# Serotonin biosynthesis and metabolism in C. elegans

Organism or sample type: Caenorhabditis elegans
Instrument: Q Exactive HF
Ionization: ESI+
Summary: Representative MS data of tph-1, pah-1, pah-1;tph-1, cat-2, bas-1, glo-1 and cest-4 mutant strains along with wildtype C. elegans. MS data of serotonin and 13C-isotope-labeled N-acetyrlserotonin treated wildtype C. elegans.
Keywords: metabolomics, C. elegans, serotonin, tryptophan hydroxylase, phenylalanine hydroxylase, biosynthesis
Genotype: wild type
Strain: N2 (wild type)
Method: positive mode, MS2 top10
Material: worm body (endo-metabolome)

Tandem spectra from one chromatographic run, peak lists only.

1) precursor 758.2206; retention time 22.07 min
dominant [> 50 %] at m/z 167.056; 299.061; 359.029; 758.222.
major [15–50 %] at m/z 73.047; 91.058; 149.045; 225.043; 239.095; 281.051; 344.976; 503.108.
minor [4–15 %] at m/z 81.070; 92.032; 123.089; 145.935; 146.150; 163.882; 169.992; 178.177; 185.054; 221.085; 221.273; 285.010; 345.653; 355.070; 415.036; 429.088; 501.016; 509.546; 518.929; 560.898; 631.453.

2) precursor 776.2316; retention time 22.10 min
dominant [> 50 %] at m/z 355.070; 371.101.
major [15–50 %] at m/z 73.047; 91.058; 167.056; 223.064; 285.010; 297.083; 299.062; 359.028; 429.089; 445.120; 503.108.
minor [4–15 %] at m/z 149.045; 225.043; 239.094; 281.051; 389.111; 519.139; 741.190; 776.230.
trace [≤ 4 %] at m/z 269.910; 341.019; 371.456; 389.821; 450.522; 517.871.

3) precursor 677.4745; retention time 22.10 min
dominant [> 50 %] at m/z 677.474.
minor [4–15 %] at m/z 317.209; 319.224; 373.234; 375.250.
trace [≤ 4 %] at m/z 80.052; 82.115; 86.076; 236.905; 341.208; 373.721; 411.443; 435.035; 473.867; 566.075.

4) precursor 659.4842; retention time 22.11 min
dominant [> 50 %] at m/z 659.487.
major [15–50 %] at m/z 197.081; 335.220.
minor [4–15 %] at m/z 84.880; 90.966; 92.037; 108.133; 152.920; 229.245; 361.235; 650.433.
trace [≤ 4 %] at m/z 94.060; 155.161; 470.493.

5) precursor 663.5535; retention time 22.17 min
dominant [> 50 %] at m/z 663.554.
major [15–50 %] at m/z 495.267.
minor [4–15 %] at m/z 90.017; 92.037; 96.888; 233.259; 295.195; 358.178; 400.485.

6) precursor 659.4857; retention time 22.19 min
dominant [> 50 %] at m/z 659.485.
minor [4–15 %] at m/z 197.081; 230.778; 251.030; 335.219; 361.234; 391.246; 407.492; 458.894; 476.263; 509.250; 575.539; 656.272.
trace [≤ 4 %] at m/z 103.044; 109.101; 246.098.

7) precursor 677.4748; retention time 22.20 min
dominant [> 50 %] at m/z 677.474.
minor [4–15 %] at m/z 92.033; 317.208; 341.207; 354.818; 617.510; 624.624.
trace [≤ 4 %] at m/z 50.997; 68.090; 97.107; 102.925; 209.151; 447.447; 649.658.

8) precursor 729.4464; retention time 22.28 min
dominant [> 50 %] at m/z 729.445.
major [15–50 %] at m/z 693.469.
minor [4–15 %] at m/z 54.043; 91.951; 266.263; 283.286; 300.864; 337.178; 347.284; 476.322; 500.575; 505.343; 520.238; 526.605; 549.716; 615.940; 675.456.

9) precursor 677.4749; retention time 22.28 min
dominant [> 50 %] at m/z 677.473.
major [15–50 %] at m/z 317.210.
minor [4–15 %] at m/z 92.032; 341.208; 617.512.
trace [≤ 4 %] at m/z 50.963; 51.071; 89.970; 90.016; 132.869; 209.835; 278.816; 362.793; 376.020; 424.805; 540.554; 577.829.

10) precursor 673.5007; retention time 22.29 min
dominant [> 50 %] at m/z 673.501.
major [15–50 %] at m/z 335.219.
minor [4–15 %] at m/z 92.036.
trace [≤ 4 %] at m/z 96.074; 192.014; 227.992.

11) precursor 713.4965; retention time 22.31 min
dominant [> 50 %] at m/z 713.498.
major [15–50 %] at m/z 373.199.
minor [4–15 %] at m/z 92.036; 429.227; 545.385.
trace [≤ 4 %] at m/z 61.992; 71.070; 88.014; 106.873; 139.094; 144.830; 177.013; 181.163; 276.012; 313.238; 341.307; 515.747; 555.439.

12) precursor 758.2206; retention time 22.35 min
dominant [> 50 %] at m/z 299.062.
major [15–50 %] at m/z 73.047; 91.058; 149.045; 167.055; 225.043; 239.095; 281.051; 359.028; 503.109; 758.222.
minor [4–15 %] at m/z 131.126; 138.817; 175.066; 220.906; 221.085; 285.010; 341.018; 344.977; 355.070; 408.243; 415.037; 429.088; 692.544; 702.205.
trace [≤ 4 %] at m/z 60.057.

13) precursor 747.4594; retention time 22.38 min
dominant [> 50 %] at m/z 747.459.
major [15–50 %] at m/z 92.033.
minor [4–15 %] at m/z 55.053; 60.935; 65.975; 85.916; 119.124; 244.180; 244.792; 388.209; 421.980; 446.964; 461.920; 470.037; 506.507; 531.573; 595.972; 610.553; 717.440.

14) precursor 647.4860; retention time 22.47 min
dominant [> 50 %] at m/z 647.485.
minor [4–15 %] at m/z 52.000; 190.904; 335.220; 378.448.

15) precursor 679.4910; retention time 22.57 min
dominant [> 50 %] at m/z 679.489.
minor [4–15 %] at m/z 50.924; 54.911; 92.036; 145.172; 182.859; 190.898; 257.302; 278.162; 338.004; 341.208; 440.692; 617.919.

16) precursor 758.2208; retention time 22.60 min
dominant [> 50 %] at m/z 299.062; 359.029; 758.222.
major [15–50 %] at m/z 73.047; 91.058; 149.045; 167.056; 221.085; 225.043; 239.095; 281.051; 285.010; 344.977; 355.070; 503.109.
minor [4–15 %] at m/z 341.018; 342.997; 415.037; 429.088.
trace [≤ 4 %] at m/z 95.966; 227.022; 295.104; 418.863; 418.994; 456.876; 480.755; 509.204; 623.645; 629.510.

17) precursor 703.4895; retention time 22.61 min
dominant [> 50 %] at m/z 703.491.
minor [4–15 %] at m/z 92.036; 341.209.
trace [≤ 4 %] at m/z 67.994; 127.878; 180.977; 224.247; 253.921; 277.967; 314.151; 319.252; 343.225; 436.784; 454.007; 473.851; 475.160; 498.961.

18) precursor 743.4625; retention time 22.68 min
dominant [> 50 %] at m/z 743.462.
major [15–50 %] at m/z 707.486.
minor [4–15 %] at m/z 64.980; 82.072; 113.096; 154.847; 190.179; 279.076; 337.178; 471.692.

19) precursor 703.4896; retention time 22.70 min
dominant [> 50 %] at m/z 703.490.
minor [4–15 %] at m/z 106.019; 120.932; 198.871; 208.892; 341.209; 343.224; 399.251; 561.870; 566.344.

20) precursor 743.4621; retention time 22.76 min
dominant [> 50 %] at m/z 743.462.
major [15–50 %] at m/z 337.177; 707.485.
minor [4–15 %] at m/z 51.998; 60.010; 77.034; 83.882; 90.016; 92.033; 95.064; 109.065; 164.841; 221.009; 355.188; 363.956; 394.722; 407.949; 689.473.

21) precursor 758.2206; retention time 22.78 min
dominant [> 50 %] at m/z 91.058; 299.062; 359.028.
major [15–50 %] at m/z 73.047; 149.045; 167.056; 225.043; 239.095; 285.010; 355.070; 429.089; 758.221.
minor [4–15 %] at m/z 92.047; 125.886; 221.084; 269.092; 281.051; 324.986; 341.017; 344.976; 392.449; 411.480; 415.037; 473.437; 487.084; 488.557; 503.107; 543.109; 625.935.
trace [≤ 4 %] at m/z 78.997; 186.777; 201.793; 218.176; 304.694; 487.872; 492.779.

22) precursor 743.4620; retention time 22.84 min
dominant [> 50 %] at m/z 743.464.
major [15–50 %] at m/z 689.475; 707.483.
minor [4–15 %] at m/z 81.070; 156.077; 337.178; 353.305; 353.933; 355.189; 387.904; 493.808; 610.165; 652.258.

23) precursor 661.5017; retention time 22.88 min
dominant [> 50 %] at m/z 661.497.
minor [4–15 %] at m/z 74.034; 89.055; 105.915; 155.045; 168.048; 184.133; 284.842; 328.892; 335.219; 413.966; 433.767; 495.669; 614.459.

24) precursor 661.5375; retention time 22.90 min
dominant [> 50 %] at m/z 661.539.
major [15–50 %] at m/z 92.036; 335.220.
minor [4–15 %] at m/z 51.991; 54.067; 107.086; 136.174; 152.073; 168.082; 385.474; 391.246; 425.196; 455.058; 499.512; 519.223; 601.513.

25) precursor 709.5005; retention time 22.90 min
dominant [> 50 %] at m/z 709.502.
major [15–50 %] at m/z 357.204.
minor [4–15 %] at m/z 54.003; 56.977; 76.901; 123.128; 126.150; 258.120; 340.362; 340.389; 404.229; 440.206; 593.668; 640.577; 656.144.

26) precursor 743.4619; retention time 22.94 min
dominant [> 50 %] at m/z 743.463.
major [15–50 %] at m/z 337.178; 689.475; 707.484.
minor [4–15 %] at m/z 56.933; 109.065; 139.021; 324.221; 353.305; 355.188; 376.800; 448.833; 652.723; 709.805.

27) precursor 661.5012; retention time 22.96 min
dominant [> 50 %] at m/z 661.493.
minor [4–15 %] at m/z 94.858; 95.895; 216.153; 309.916; 335.219; 391.245.
trace [≤ 4 %] at m/z 239.130.

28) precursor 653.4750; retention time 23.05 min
dominant [> 50 %] at m/z 653.476.
major [15–50 %] at m/z 92.036.
minor [4–15 %] at m/z 94.044; 132.161; 170.124; 177.071; 215.065; 317.209; 369.289; 391.807; 413.968; 459.711; 481.850; 594.020.
trace [≤ 4 %] at m/z 84.023.

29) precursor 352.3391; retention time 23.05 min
dominant [> 50 %] at m/z 93.037; 329.323; 352.339.
major [15–50 %] at m/z 75.027; 77.042; 91.058; 92.033; 105.073.
minor [4–15 %] at m/z 61.011; 73.047; 79.021; 102.113; 119.089; 133.005; 133.953; 138.840; 246.790; 328.237.

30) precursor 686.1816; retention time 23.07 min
dominant [> 50 %] at m/z 299.062; 355.069; 371.101.
major [15–50 %] at m/z 73.047; 91.058; 223.063; 225.043; 281.051; 285.009; 297.083; 359.028; 373.080; 429.089; 686.182.
minor [4–15 %] at m/z 116.918; 199.112; 577.481; 639.514.

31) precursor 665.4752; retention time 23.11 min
dominant [> 50 %] at m/z 665.475.
major [15–50 %] at m/z 92.036.
minor [4–15 %] at m/z 77.945; 78.110; 94.015; 126.835; 154.862; 307.033; 327.879; 341.208; 353.382; 376.764; 563.651; 606.948.

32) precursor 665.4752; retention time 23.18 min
dominant [> 50 %] at m/z 665.475.
minor [4–15 %] at m/z 136.001; 191.914; 196.051; 206.924; 322.970; 327.287; 339.193; 341.209; 465.339; 576.089; 594.711.

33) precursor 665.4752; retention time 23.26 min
dominant [> 50 %] at m/z 665.476.
minor [4–15 %] at m/z 339.194; 341.210; 395.220.
trace [≤ 4 %] at m/z 80.966; 122.063; 130.923; 211.022; 232.945; 437.654; 465.950; 517.328.

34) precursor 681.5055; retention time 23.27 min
dominant [> 50 %] at m/z 681.505.
major [15–50 %] at m/z 92.036.
minor [4–15 %] at m/z 99.109; 104.853; 343.224; 375.133; 469.875; 586.674.
trace [≤ 4 %] at m/z 60.036; 67.044; 70.038; 71.034; 73.909; 79.915; 133.131.

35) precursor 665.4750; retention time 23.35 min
dominant [> 50 %] at m/z 665.475.
minor [4–15 %] at m/z 339.193; 395.218.
trace [≤ 4 %] at m/z 58.938; 234.169; 327.291; 458.120; 470.397; 589.724; 616.723.

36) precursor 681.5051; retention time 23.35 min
dominant [> 50 %] at m/z 681.505.
minor [4–15 %] at m/z 57.957; 87.912; 90.056; 343.225; 437.668.

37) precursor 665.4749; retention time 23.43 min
dominant [> 50 %] at m/z 665.475.
major [15–50 %] at m/z 339.193.
minor [4–15 %] at m/z 92.036; 327.288; 395.219; 451.953.
trace [≤ 4 %] at m/z 55.920; 95.974; 144.070; 534.750; 597.136; 648.442.

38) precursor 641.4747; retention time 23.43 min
dominant [> 50 %] at m/z 641.475.
minor [4–15 %] at m/z 121.055; 133.026; 191.894; 264.849; 317.208; 331.802; 507.777; 610.136.

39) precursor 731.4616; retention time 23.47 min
dominant [> 50 %] at m/z 731.463.
major [15–50 %] at m/z 337.177; 677.476; 695.483.
minor [4–15 %] at m/z 92.032; 148.133; 341.305; 355.188; 545.381; 663.556.
trace [≤ 4 %] at m/z 71.086; 97.952; 106.856; 144.159; 215.835; 236.801; 254.760; 329.756; 601.042.

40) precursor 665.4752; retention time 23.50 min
dominant [> 50 %] at m/z 665.476.
major [15–50 %] at m/z 339.192.
minor [4–15 %] at m/z 62.971; 63.095; 66.942; 72.986; 80.046; 90.125; 122.959; 256.748; 278.840; 304.024; 349.698; 383.243; 395.219; 396.312; 591.410; 636.691; 659.135; 661.365.
